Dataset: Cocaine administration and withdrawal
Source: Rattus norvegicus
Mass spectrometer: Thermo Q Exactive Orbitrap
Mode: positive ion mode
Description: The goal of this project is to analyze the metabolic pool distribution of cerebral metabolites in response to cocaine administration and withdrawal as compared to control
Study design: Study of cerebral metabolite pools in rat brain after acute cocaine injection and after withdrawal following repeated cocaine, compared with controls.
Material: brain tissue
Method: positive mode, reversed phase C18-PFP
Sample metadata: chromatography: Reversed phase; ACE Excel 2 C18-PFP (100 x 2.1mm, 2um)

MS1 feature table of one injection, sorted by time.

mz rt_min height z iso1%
194.1 0.63 3.7e5 - -
213.2 0.63 3.4e5 - -
178.2 0.63 1.9e5 - -
128.2 0.64 2.1e5 - -
197.2 0.64 2.0e5 - -
175.2 0.65 8.8e6 1 8
156.1 0.65 2.8e6 1 7
104.2 0.65 1.7e6 1 11
222.1 0.65 9.8e5 1 10
170.2 0.65 7.0e5 - -
206.2 0.65 4.2e5 - -
164.1 0.65 3.1e5 - -
358.2 0.65 3.0e5 - -
106.2 0.65 1.5e6 - -
133.2 0.65 6.0e5 - -
142.1 0.65 5.4e5 1 15
324.9 0.65 3.6e5 - -
126.2 0.65 2.6e5 - -
449.7 0.65 1.3e5 - -
184.1 0.66 1.0e7 1 6
90.1 0.66 8.5e6 1 4
367.2 0.66 1.4e6 - -
329.8 0.66 7.8e5 1 19
216.1 0.66 3.9e5 1 18
292.9 0.66 3.4e5 - -
398.9 0.66 2.7e5 1 14
441.2 0.66 2.0e5 1 13
339.1 0.66 1.8e5 1 21
134.2 0.66 1.8e5 - -
215.1 0.66 1.7e5 - -
454.7 0.66 1.4e5 - -
189.2 0.66 1.3e5 - -
130.2 0.66 1.3e5 - -
147.1 0.66 1.1e7 - -
162.2 0.67 7.6e6 1 9
120.2 0.67 2.8e6 - -
265.1 0.67 2.0e5 1 20
277.1 0.67 1.6e5 - -
148.1 0.68 7.9e6 1 6
258.1 0.68 4.7e6 1 9
